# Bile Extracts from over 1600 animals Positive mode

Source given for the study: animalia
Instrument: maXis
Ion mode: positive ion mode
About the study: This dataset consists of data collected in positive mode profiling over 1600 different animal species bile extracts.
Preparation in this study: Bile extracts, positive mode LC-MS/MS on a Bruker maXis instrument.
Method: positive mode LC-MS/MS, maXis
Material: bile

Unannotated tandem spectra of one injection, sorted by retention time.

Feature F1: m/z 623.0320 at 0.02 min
Mass       Abund
289.9425   0.07
331.9572   0.12
351.9610   0.12
393.9691   0.23
413.9762   0.14
415.9703   0.16
455.9875   0.20
457.9854   0.07
475.9952   0.30
477.9879   0.41
540.0061   0.99
541.0090   0.12
558.0168   0.38
623.0322   1.00

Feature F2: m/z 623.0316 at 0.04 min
Mass       Abund
289.9409   0.06
331.9525   0.10
351.9605   0.07
393.9703   0.23
413.9786   0.13
415.9701   0.14
455.9863   0.20
457.9716   0.05
475.9953   0.24
477.9899   0.39
540.0073   1.00
541.0066   0.11
558.0167   0.34
623.0317   0.94

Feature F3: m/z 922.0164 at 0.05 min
Mass       Abund
441.1656   0.03
677.9687   0.03
790.0115   0.06
790.9920   0.04
922.0148   1.00

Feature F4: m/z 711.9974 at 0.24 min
Mass       Abund
104.1067   0.08
158.9681   0.11
200.9536   0.07
221.0168   0.30
226.9489   0.45
242.9286   0.19
280.0888   1.00
281.0980   0.07
296.0653   0.09
305.9469   0.06
336.9320   0.06
362.9254   0.12
430.9041   0.09
643.9835   0.07

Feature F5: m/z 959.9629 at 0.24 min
Mass       Abund
104.1088   0.35
198.9778   0.04
221.0200   0.42
236.9939   0.06
280.0910   1.00
281.0958   0.12
296.0653   0.12
348.0774   0.12
537.2018   0.04

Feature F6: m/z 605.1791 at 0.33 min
Mass       Abund
104.1095   0.21
220.9600   0.05
221.0173   0.60
258.1081   0.07
263.0352   0.04
280.0249   0.10
280.0901   1.00
281.0966   0.07
296.0647   0.04

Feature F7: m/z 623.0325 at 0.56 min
Mass       Abund
289.9401   0.09
331.9542   0.15
351.9592   0.10
393.9708   0.20
395.9671   0.07
413.9770   0.18
415.9753   0.18
455.9899   0.22
475.9967   0.28
477.9886   0.39
540.0061   1.00
541.0045   0.11
558.0164   0.30
623.0297   0.84

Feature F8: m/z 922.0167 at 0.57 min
Mass       Abund
104.1095   0.18
173.0523   0.03
221.0147   0.10
258.1141   0.04
280.0614   0.04
280.0972   0.17
281.0807   0.04
305.0813   0.04
350.1378   0.04
366.0756   0.03
677.8897   0.04
922.0168   1.00

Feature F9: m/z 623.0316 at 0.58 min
Mass       Abund
287.9471   0.07
331.9540   0.16
351.9572   0.10
393.9674   0.25
413.9772   0.17
415.9694   0.16
455.9867   0.22
457.9809   0.08
475.9954   0.27
477.9877   0.40
540.0063   1.00
541.0053   0.13
558.0193   0.33
623.0316   0.90

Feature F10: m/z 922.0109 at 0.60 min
Mass       Abund
104.1089   0.28
220.9849   0.07
221.0147   0.16
280.0917   0.25
296.0706   0.06
340.0289   0.05
797.0789   0.04
922.0247   1.00

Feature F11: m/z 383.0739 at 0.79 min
Mass       Abund
104.1080   0.10
125.0029   0.05
160.0477   0.04
178.0521   0.44
179.0555   0.08
184.0742   0.69
203.0966   0.06
206.0460   1.00
207.0479   0.13
220.1187   0.05

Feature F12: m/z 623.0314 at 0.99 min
Mass       Abund
289.9426   0.09
331.9505   0.11
351.9589   0.11
393.9712   0.22
413.9788   0.12
415.9706   0.14
455.9868   0.20
475.9933   0.24
477.9865   0.40
478.9848   0.07
540.0054   1.00
541.0087   0.13
558.0168   0.31
623.0338   0.85

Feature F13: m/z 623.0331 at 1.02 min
Mass       Abund
289.9421   0.07
291.9420   0.06
331.9546   0.13
351.9592   0.11
393.9698   0.27
413.9777   0.13
415.9716   0.16
455.9894   0.22
475.9943   0.25
477.9909   0.43
540.0066   1.00
541.0085   0.11
558.0152   0.29
623.0314   0.98

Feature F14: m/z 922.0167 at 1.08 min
Mass       Abund
104.1117   0.03
480.0229   0.02
677.9893   0.05
789.9321   0.03
922.0137   1.00

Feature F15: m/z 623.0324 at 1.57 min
Mass       Abund
289.9449   0.07
331.9542   0.14
351.9626   0.10
393.9691   0.24
413.9733   0.15
415.9740   0.14
455.9868   0.23
457.9831   0.08
475.9932   0.23
477.9884   0.44
540.0064   1.00
541.0030   0.12
558.0176   0.37
623.0326   0.82

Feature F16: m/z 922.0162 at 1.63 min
Mass       Abund
248.1210   0.03
453.9256   0.03
520.0311   0.03
565.9481   0.03
603.0096   0.03
922.0143   1.00

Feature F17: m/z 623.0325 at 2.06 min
Mass       Abund
289.9401   0.08
331.9520   0.15
351.9611   0.10
393.9672   0.23
413.9763   0.14
415.9749   0.17
455.9860   0.17
457.9825   0.06
475.9936   0.22
477.9893   0.40
540.0063   1.00
541.0084   0.10
558.0182   0.34
623.0306   0.85

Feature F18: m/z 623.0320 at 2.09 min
Mass       Abund
289.9447   0.08
331.9507   0.10
351.9597   0.09
393.9710   0.24
413.9769   0.15
415.9739   0.13
455.9875   0.20
457.9823   0.08
475.9919   0.25
477.9888   0.36
540.0066   1.00
541.0081   0.12
558.0210   0.32
623.0318   0.82

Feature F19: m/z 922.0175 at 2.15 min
Mass       Abund
104.1026   0.04
304.1384   0.03
677.9275   0.03
678.0005   0.03
789.9519   0.04
789.9993   0.03
922.0135   1.00

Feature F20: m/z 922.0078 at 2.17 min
Mass       Abund
206.9203   0.03
353.0214   0.04
922.0168   1.00

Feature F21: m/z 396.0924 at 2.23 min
Mass       Abund
104.0763   0.04
113.0236   0.08
156.1096   0.04
178.0488   0.23
179.0437   0.07
184.0714   0.24
206.0456   1.00
207.0490   0.16
216.1278   0.06
234.1345   0.18
266.0850   0.05

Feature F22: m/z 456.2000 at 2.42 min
Mass       Abund
104.1098   0.17
105.0712   0.05
125.0002   0.05
139.0754   0.08
166.0652   0.05
184.0408   0.13
184.0715   1.00
185.0672   0.09
245.0522   0.05
270.9472   0.05
295.0576   0.04
305.0373   0.04
339.2086   0.04
456.1974   0.12

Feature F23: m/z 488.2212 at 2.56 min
Mass       Abund
104.1083   0.27
149.0927   0.07
184.0408   0.09
184.0714   1.00
185.0832   0.13
220.0741   0.06
257.0833   0.14
257.1056   0.16
258.1104   0.10
270.0950   0.07
285.0594   0.08
301.0770   0.36
302.0687   0.06
488.2245   0.09

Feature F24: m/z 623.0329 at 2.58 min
Mass       Abund
291.9418   0.08
331.9511   0.10
351.9585   0.11
393.9710   0.23
413.9774   0.15
415.9728   0.15
455.9855   0.21
457.9858   0.07
475.9919   0.26
477.9873   0.40
540.0078   0.97
541.0146   0.11
558.0161   0.35
623.0323   1.00

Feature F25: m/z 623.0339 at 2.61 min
Mass       Abund
289.9426   0.07
331.9527   0.15
351.9616   0.11
393.9677   0.28
413.9791   0.16
415.9713   0.15
455.9897   0.27
457.9791   0.08
475.9928   0.22
477.9891   0.41
540.0060   1.00
541.0094   0.12
558.0148   0.36
623.0312   0.95

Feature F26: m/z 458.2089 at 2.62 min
Mass       Abund
104.1081   0.10
110.0598   0.05
184.0743   1.00
185.0754   0.11
217.0285   0.05
225.0736   0.06
281.1394   0.05
300.9923   0.04
301.0264   0.05
301.0652   0.13

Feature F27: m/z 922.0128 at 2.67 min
Mass       Abund
104.1125   0.07
184.0704   0.08
226.0284   0.03
253.1026   0.04
254.0049   0.04
279.1020   0.04
301.0746   0.64
302.0789   0.11
303.0623   0.06
377.0789   0.03
406.1368   0.04
433.1312   0.03
594.5379   0.03
922.0181   1.00

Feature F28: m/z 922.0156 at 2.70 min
Mass       Abund
226.0036   0.03
301.0739   0.25
303.0702   0.04
304.0811   0.02
313.1250   0.03
377.0995   0.03
391.2512   0.02
436.1354   0.03
458.9814   0.03
654.1797   0.03
789.9810   0.02
922.0169   1.00

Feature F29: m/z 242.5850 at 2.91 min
Mass       Abund
98.9751    0.17
125.0033   0.33
140.1085   0.09
181.0261   0.35
184.0765   1.00
189.0457   0.26
209.0148   0.10
209.0513   0.10
215.0491   0.09
227.0576   0.31
228.0661   0.18
232.9324   0.09
240.1045   0.95
241.0802   0.15

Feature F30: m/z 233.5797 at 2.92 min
Mass       Abund
104.1101   0.09
125.0011   0.41
171.0364   0.10
181.0265   0.30
184.0739   1.00
185.0804   0.07
189.0454   0.48
190.9594   0.08
201.0464   0.12
207.0535   0.15
209.0497   0.16
216.9793   0.10
227.0603   0.48
228.0605   0.07

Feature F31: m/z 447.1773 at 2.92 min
Mass       Abund
104.1095   0.47
146.9846   0.09
184.0746   0.62
245.1390   0.09
263.0813   0.04
267.1204   0.12
301.0841   0.04
381.0628   0.07
391.1110   1.00
407.0786   0.07
410.1926   0.06
428.2060   0.20
429.2028   0.05

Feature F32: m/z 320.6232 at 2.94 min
Mass       Abund
104.1093   0.15
125.0022   0.10
184.0746   0.87
189.0443   0.11
209.0509   0.15
227.0589   0.19
240.0967   1.00
241.0952   0.17
245.0690   0.82
249.0697   0.12
259.0656   0.12
263.0850   0.37
300.0473   0.13
301.0907   0.18

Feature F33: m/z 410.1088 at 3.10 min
Mass       Abund
104.1086   0.05
160.0387   0.05
178.0504   0.45
179.0474   0.04
184.0744   0.19
206.0448   0.31
207.0467   0.04
220.0616   1.00
221.0623   0.11
240.0990   0.04

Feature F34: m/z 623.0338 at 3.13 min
Mass       Abund
184.0727   0.07
289.9442   0.08
331.9572   0.16
393.9717   0.22
413.9784   0.13
415.9732   0.12
455.9865   0.19
475.9948   0.22
477.9914   0.40
478.9823   0.07
540.0054   0.99
541.0103   0.11
558.0159   0.36
623.0307   1.00

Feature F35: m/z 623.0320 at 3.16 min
Mass       Abund
184.0734   0.06
331.9558   0.10
351.9604   0.08
353.9530   0.06
393.9681   0.24
413.9740   0.12
415.9756   0.16
455.9883   0.20
475.9955   0.27
477.9912   0.38
540.0070   1.00
541.0064   0.12
558.0188   0.37
623.0310   0.96

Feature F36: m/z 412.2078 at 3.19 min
Mass       Abund
104.1089   0.25
109.1049   0.07
119.0863   0.07
125.0034   0.12
143.0752   0.06
145.1064   0.12
178.0518   0.20
184.0749   1.00
201.1596   0.07
206.0410   0.11
220.0663   0.14
234.1414   0.06
239.1172   0.06
241.0695   0.07

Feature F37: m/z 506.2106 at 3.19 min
Mass       Abund
104.1110   0.32
125.0027   0.09
126.0223   0.05
146.9860   0.07
184.0293   0.11
184.0761   1.00
267.1155   0.08
275.0832   0.06
285.0666   0.06
323.1141   0.07
323.1490   0.07
447.1296   0.36
448.1425   0.11
506.2036   0.11

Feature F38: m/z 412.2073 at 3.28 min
Mass       Abund
104.1085   0.16
125.0019   0.11
181.0289   0.10
184.0744   1.00
185.0755   0.05
240.1004   0.05
412.2066   0.12

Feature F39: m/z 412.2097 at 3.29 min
Mass       Abund
104.1096   0.27
119.0544   0.06
124.9997   0.16
130.0697   0.04
145.1010   0.05
155.1039   0.06
180.9957   0.05
181.0231   0.06
184.0726   1.00
185.0512   0.06
185.0743   0.09
220.0659   0.05
240.0978   0.11
300.0782   0.05

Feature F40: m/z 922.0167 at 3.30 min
Mass       Abund
104.1070   0.13
184.0745   0.20
259.1454   0.09
301.0660   0.05
305.1195   0.08
405.1335   0.06
421.1453   0.05
442.2237   0.07
450.2241   0.06
464.1947   0.07
565.9681   0.07
677.9958   0.05
790.0006   0.05
922.0227   1.00

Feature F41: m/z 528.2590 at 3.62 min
Mass       Abund
126.0249   0.25
157.1035   0.19
184.0721   1.00
197.1352   0.17
208.0653   0.25
213.1648   0.14
236.0592   0.19
255.2140   0.25
267.2130   0.24
273.2192   0.16
279.2100   0.21
297.2167   0.36
351.2296   0.16
492.2402   0.17

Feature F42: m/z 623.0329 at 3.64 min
Mass       Abund
184.0748   0.21
331.9537   0.16
351.9568   0.09
393.9694   0.24
413.9788   0.14
415.9764   0.16
455.9893   0.20
457.9858   0.11
475.9936   0.26
477.9890   0.41
540.0063   1.00
541.0115   0.13
558.0165   0.33
623.0318   0.83

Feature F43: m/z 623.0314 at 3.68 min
Mass       Abund
184.0762   0.17
289.9426   0.08
331.9513   0.13
351.9611   0.08
393.9690   0.18
413.9763   0.18
415.9748   0.15
455.9859   0.21
475.9938   0.24
477.9908   0.38
540.0070   0.97
541.0162   0.12
558.0141   0.31
623.0334   1.00

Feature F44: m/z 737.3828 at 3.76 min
Mass       Abund
104.1079   0.34
181.0285   0.18
184.0746   1.00
185.0781   0.10
240.0990   0.90
258.1123   0.53
259.1136   0.13
462.2711   0.08
594.3556   0.14
612.3510   0.21
719.3585   0.43
720.3815   0.15
721.3049   0.09
737.3777   0.47

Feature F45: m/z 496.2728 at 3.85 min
Mass       Abund
126.0250   0.53
157.1036   0.14
159.1182   0.23
161.1339   0.16
173.1329   0.14
184.0737   1.00
185.1333   0.27
199.1493   0.42
208.0644   0.41
213.1660   0.24
227.1431   0.14
319.2422   0.16
337.2498   0.37
462.2636   0.38

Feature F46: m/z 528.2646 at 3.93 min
Mass       Abund
104.1070   0.09
126.0232   0.27
159.1176   0.08
184.0739   1.00
185.0787   0.08
197.1329   0.07
208.0636   0.12
213.1674   0.09
333.2206   0.15
349.2170   0.10
351.2373   0.10
367.2234   0.08
476.2496   0.09
494.2559   0.07

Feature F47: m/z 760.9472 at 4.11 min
Mass       Abund
148.0058   0.07
339.2684   0.07
464.2805   1.00
465.2843   0.31
466.2807   0.11
482.2936   0.07
486.2650   0.26
487.2663   0.07
504.2735   0.12
522.2839   0.48
523.2857   0.16
524.2875   0.05

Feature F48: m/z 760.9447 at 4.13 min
Mass       Abund
339.2670   0.05
464.2812   1.00
465.2852   0.29
466.2842   0.10
482.2874   0.06
486.2645   0.23
487.2635   0.06
504.2716   0.10
522.2859   0.42
523.2877   0.15
524.2842   0.04

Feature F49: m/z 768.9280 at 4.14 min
Mass       Abund
126.0224   0.06
184.0753   0.05
201.1649   0.05
208.0673   0.06
339.2684   0.06
464.2823   1.00
465.2845   0.35
466.2847   0.09
482.2959   0.05
486.2670   0.04
502.2280   0.08
522.2855   0.10

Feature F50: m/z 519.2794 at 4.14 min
Mass       Abund
126.0220   0.08
148.0052   0.83
175.1510   0.08
201.1647   0.18
208.0654   0.07
215.1822   0.10
339.2688   0.14
464.2800   0.66
465.2909   0.17
486.2633   1.00
487.2736   0.11
502.2273   0.49
503.2332   0.12
504.2757   0.07

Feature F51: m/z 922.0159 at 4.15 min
Mass       Abund
104.1066   0.03
184.0729   0.16
201.1629   0.03
339.2671   0.04
351.2413   0.03
370.2750   0.03
386.2676   0.04
389.1653   0.04
464.2827   0.45
465.2903   0.12
522.2888   0.04
677.8215   0.03
789.9985   0.04
922.0107   1.00

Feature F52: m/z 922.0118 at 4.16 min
Mass       Abund
126.0187   0.03
184.0760   0.17
189.1672   0.03
229.1954   0.02
339.2572   0.03
403.2495   0.03
428.2088   0.03
464.2811   0.34
465.2822   0.12
466.2744   0.04
482.2601   0.05
486.2687   0.03
622.0115   0.02
922.0121   1.00

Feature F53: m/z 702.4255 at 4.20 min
Mass       Abund
126.0233   0.11
175.1509   0.08
184.0760   0.14
189.1628   0.05
201.1634   0.14
208.0619   0.10
215.1805   0.10
288.1265   0.05
302.1449   0.05
321.2598   0.08
339.2680   0.18
464.2812   1.00
465.2841   0.31
466.2811   0.07

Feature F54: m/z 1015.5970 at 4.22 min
Mass       Abund
208.0641   0.06
337.2520   0.17
462.2657   1.00
463.2684   0.29
464.2721   0.16
480.2756   0.98
481.2799   0.31
482.2779   0.09
498.2863   0.45
499.2906   0.14
516.2966   0.21
517.3013   0.07
520.2689   0.21
521.2706   0.07

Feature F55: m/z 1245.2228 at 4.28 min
Mass       Abund
462.2667   0.57
464.2820   0.60
465.2834   0.17
480.2782   0.72
481.2811   0.20
482.2905   0.42
498.2874   1.00
499.2899   0.31
500.2994   0.22
995.5723   0.89
996.5742   0.60
997.5850   0.69
998.5844   0.36
999.5963   0.20

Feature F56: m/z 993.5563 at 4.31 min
Mass       Abund
462.2663   0.48
463.2696   0.09
464.2813   1.00
465.2842   0.14
480.2768   0.18
482.2915   0.12
498.2869   0.06

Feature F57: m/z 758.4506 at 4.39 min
Mass       Abund
126.0225   0.04
148.0054   0.07
201.1654   0.05
208.0659   0.05
339.2691   0.09
464.2808   1.00
465.2840   0.29
466.2834   0.07
482.2905   0.05
486.2639   0.24
487.2665   0.06
504.2753   0.15
522.2834   0.19

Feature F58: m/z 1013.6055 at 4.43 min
Mass       Abund
464.2818   1.00
465.2842   0.29
466.2827   0.09
482.2927   0.36
483.2972   0.11
500.3028   0.15
501.3069   0.04
504.2725   0.06
522.2849   0.52
523.2873   0.16
524.2827   0.06
999.6005   0.06

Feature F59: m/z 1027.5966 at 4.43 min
Mass       Abund
464.2816   1.00
465.2864   0.29
466.2837   0.10
482.2937   0.13

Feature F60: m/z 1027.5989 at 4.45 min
Mass       Abund
464.2823   1.00
465.2844   0.30
466.2880   0.08
482.2933   0.10
522.2888   0.04

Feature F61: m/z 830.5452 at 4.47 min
Mass       Abund
126.0265   0.04
184.0742   0.07
208.0665   0.05
339.2679   0.07
464.2803   1.00
465.2855   0.28
466.2774   0.12
482.2813   0.04

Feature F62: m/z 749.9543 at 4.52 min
Mass       Abund
464.2818   1.00
465.2842   0.29
466.2831   0.09
482.2919   0.12

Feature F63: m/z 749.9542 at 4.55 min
Mass       Abund
464.2815   1.00
465.2845   0.30
466.2821   0.09
482.2924   0.12

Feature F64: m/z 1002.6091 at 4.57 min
Mass       Abund
464.2815   1.00
465.2847   0.32
466.2831   0.09
482.2914   0.14
483.2956   0.05

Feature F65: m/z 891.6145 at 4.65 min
Mass       Abund
339.2681   0.04
464.2806   1.00
465.2846   0.31
466.2838   0.10
482.2912   0.08

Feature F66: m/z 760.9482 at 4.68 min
Mass       Abund
184.0753   0.07
339.2695   0.04
464.2814   1.00
465.2822   0.28
466.2819   0.06
482.2916   0.10
486.2633   0.17
487.2672   0.06
504.2730   0.19
505.2769   0.06
522.2843   0.48
523.2862   0.13

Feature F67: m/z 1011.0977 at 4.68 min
Mass       Abund
464.2820   1.00
465.2848   0.26
466.2814   0.07
482.2916   0.35
483.2932   0.11
492.3079   0.05
500.3008   0.18
504.2694   0.06
510.3160   0.09
522.2856   0.57
523.2852   0.17
524.2819   0.07
999.6105   0.07
1000.6116  0.05

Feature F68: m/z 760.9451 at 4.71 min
Mass       Abund
184.0745   0.17
339.2687   0.05
464.2824   1.00
465.2844   0.29
466.2878   0.07
482.2924   0.12
483.3011   0.05
486.2624   0.19
487.2621   0.04
504.2715   0.17
505.2695   0.06
522.2830   0.37
523.2877   0.13

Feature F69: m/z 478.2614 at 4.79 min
Mass       Abund
126.0245   1.00
157.1027   0.44
159.1185   0.37
163.1131   0.37
175.1131   0.39
184.0723   0.80
199.1479   0.71
201.1628   0.41
208.0683   0.57
217.1633   0.67
229.1593   0.39
335.2387   0.53
353.2451   1.00
478.2545   0.46

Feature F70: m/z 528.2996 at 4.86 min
Mass       Abund
126.0235   0.46
147.1206   0.20
149.1356   0.15
175.1513   0.19
177.1279   0.24
184.0747   1.00
185.0766   0.17
201.1644   0.52
208.0668   0.41
215.1805   0.42
321.2521   0.19
339.2646   0.41
464.2821   0.80
465.2846   0.28

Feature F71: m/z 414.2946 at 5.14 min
Mass       Abund
104.0982   0.13
107.0830   0.13
121.1031   0.16
133.1041   0.29
137.0599   0.15
147.1191   0.24
149.0976   0.18
173.1175   0.17
184.0738   0.46
201.1651   0.18
213.1673   0.17
241.1994   0.18
355.2495   0.14
412.2813   1.00

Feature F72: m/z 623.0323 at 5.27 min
Mass       Abund
184.0757   0.36
331.9567   0.11
351.9594   0.12
393.9705   0.31
413.9740   0.15
415.9675   0.15
455.9867   0.18
475.9952   0.28
477.9908   0.38
540.0052   1.00
541.0153   0.17
558.0132   0.31
621.4229   0.42
623.0328   0.92

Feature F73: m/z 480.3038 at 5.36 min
Mass       Abund
107.0883   0.11
125.9920   0.10
126.0242   0.92
147.1233   0.11
177.1279   0.12
184.0751   1.00
201.1642   0.15
208.0645   0.16
213.1640   0.11
323.2690   0.13
339.2682   0.13
341.2838   0.12
409.3059   0.18
466.2866   0.13

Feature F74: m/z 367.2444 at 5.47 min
Mass       Abund
111.0847   0.07
129.0753   0.07
133.1037   0.07
145.0998   0.08
149.0421   0.07
184.0748   0.34
185.1271   0.07
187.1087   0.09
203.1039   0.08
237.1065   0.08
320.1493   0.10
347.2076   0.08
365.2252   0.61
367.2441   1.00

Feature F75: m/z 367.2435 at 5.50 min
Mass       Abund
105.0730   0.08
133.1025   0.07
149.1026   0.08
159.1201   0.08
161.0983   0.07
173.1000   0.06
175.1445   0.08
177.1296   0.10
184.0774   0.26
234.1564   0.08
251.1129   0.08
257.1940   0.07
365.2287   0.46
367.2436   1.00

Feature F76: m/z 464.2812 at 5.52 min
Mass       Abund
95.0883    0.13
104.1110   0.22
147.1174   0.18
149.1307   0.22
159.1202   0.24
161.1344   0.14
163.1509   0.15
175.1562   0.13
184.0734   1.00
187.1474   0.17
201.1631   0.33
208.0704   0.37
215.1731   0.21
464.2747   0.26

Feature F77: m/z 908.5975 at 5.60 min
Mass       Abund
104.1093   0.45
184.0749   0.31
457.2308   0.55
458.2290   0.13
464.2650   0.05
494.3200   0.09
516.1612   0.04
516.3064   1.00
517.3127   0.28
518.3141   0.05

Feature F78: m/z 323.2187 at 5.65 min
Mass       Abund
109.1011   0.10
121.0708   0.08
123.0825   0.08
147.0783   0.11
174.0930   0.08
177.1314   0.10
179.1506   0.08
184.0807   0.10
207.0678   0.08
243.1759   0.09
245.1878   0.16
275.1896   0.10
305.2059   0.08
323.2163   1.00

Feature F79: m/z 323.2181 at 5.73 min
Mass       Abund
107.0515   0.10
135.0836   0.07
135.1217   0.07
147.0847   0.07
163.0750   0.11
177.0926   0.09
191.1063   0.07
207.0172   0.09
207.0949   0.06
258.1464   0.07
275.2039   0.08
289.1786   0.11
290.1652   0.07
323.2178   1.00

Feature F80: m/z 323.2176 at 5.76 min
Mass       Abund
107.0817   0.04
109.1096   0.04
121.1017   0.04
147.1195   0.05
149.0641   0.05
161.1273   0.05
163.1072   0.05
183.1116   0.04
184.0738   0.08
212.1573   0.04
277.1682   0.04
291.1898   0.04
321.2056   0.07
323.2170   1.00

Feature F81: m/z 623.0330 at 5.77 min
Mass       Abund
184.0732   0.66
323.2153   0.34
324.2254   0.10
331.9530   0.14
393.9671   0.28
413.9785   0.15
415.9690   0.21
455.9902   0.17
475.9907   0.34
477.9878   0.46
540.0042   0.89
541.0107   0.14
558.0159   0.35
623.0327   1.00

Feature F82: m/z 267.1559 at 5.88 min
Mass       Abund
104.1084   0.74
112.9873   0.16
124.9998   0.17
131.0029   0.18
149.0079   0.18
154.9486   0.11
162.9500   0.11
167.0262   0.22
172.9522   0.14
184.0742   1.00
190.9607   0.54
210.9679   0.11
216.9782   0.68
228.9814   0.31

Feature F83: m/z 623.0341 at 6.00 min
Mass       Abund
104.1091   0.05
184.0734   0.78
393.9696   0.07
415.9768   0.06
455.9919   0.04
475.9851   0.07
477.9908   0.20
539.9415   0.07
540.0069   0.45
541.0143   0.08
558.0120   0.18
620.3551   0.04
621.3480   0.04
623.0324   1.00

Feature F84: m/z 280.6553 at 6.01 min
Mass       Abund
95.0883    0.09
104.1097   0.22
112.9906   0.09
125.0018   0.10
131.0063   0.08
149.0098   0.10
167.0243   0.13
184.0748   1.00
190.9651   0.16
216.9782   0.31
228.9793   0.23
240.1033   0.14
246.9908   0.12
258.0439   0.11

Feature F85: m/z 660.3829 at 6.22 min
Mass       Abund
146.9842   0.11
184.0730   1.00
185.0791   0.07
337.2246   0.06
349.2405   0.06
359.1817   0.12
363.2146   0.06
365.2331   0.07
477.3171   0.37
478.3205   0.17
485.3582   0.05
601.3041   0.27
602.3177   0.05
660.3846   0.09

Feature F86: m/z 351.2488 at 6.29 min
Mass       Abund
95.0868    0.01
123.0630   0.01
166.0822   0.01
173.1387   0.01
184.0773   0.05
213.1369   0.01
264.2696   0.02
265.2737   0.01
291.1919   0.02
295.2559   0.01
319.2306   0.01
349.0881   0.01
349.2343   0.06
351.2480   1.00

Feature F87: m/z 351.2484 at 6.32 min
Mass       Abund
107.0876   0.02
121.0244   0.01
121.1073   0.03
147.1181   0.01
161.0954   0.01
165.0414   0.01
184.0411   0.02
184.0737   0.07
193.1184   0.02
235.0379   0.01
243.1900   0.01
264.2653   0.02
349.2279   0.05
351.2481   1.00

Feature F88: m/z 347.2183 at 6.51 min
Mass       Abund
95.0713    0.06
95.0887    0.05
99.0481    0.06
109.1041   0.10
123.1167   0.07
131.0880   0.06
133.1289   0.05
184.0741   0.11
234.2259   0.06
264.2638   0.05
295.2166   0.05
340.2098   0.05
345.2418   0.07
347.2153   1.00

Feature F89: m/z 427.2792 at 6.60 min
Mass       Abund
107.0873   0.06
119.0892   0.05
145.1020   0.05
146.9779   0.05
161.1373   0.06
165.1326   0.06
184.0387   0.05
184.0780   0.22
185.0753   0.06
185.1314   0.06
243.2151   0.06
331.2672   0.05
425.3012   0.05
427.2803   1.00

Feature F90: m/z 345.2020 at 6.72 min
Mass       Abund
98.9832    0.02
109.0366   0.02
109.0979   0.02
120.0985   0.02
125.0062   0.03
184.0727   0.11
249.0072   0.02
256.2747   0.03
264.2545   0.04
282.2769   0.02
283.2754   0.03
284.2541   0.03
343.2278   0.02
345.2030   1.00

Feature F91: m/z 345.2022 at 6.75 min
Mass       Abund
95.0824    0.04
125.0045   0.06
135.1208   0.05
159.1077   0.04
175.1498   0.05
184.0765   0.20
215.1500   0.03
241.2045   0.03
247.0900   0.05
264.2686   0.03
271.2067   0.03
283.2655   0.04
289.1466   0.03
345.2003   1.00
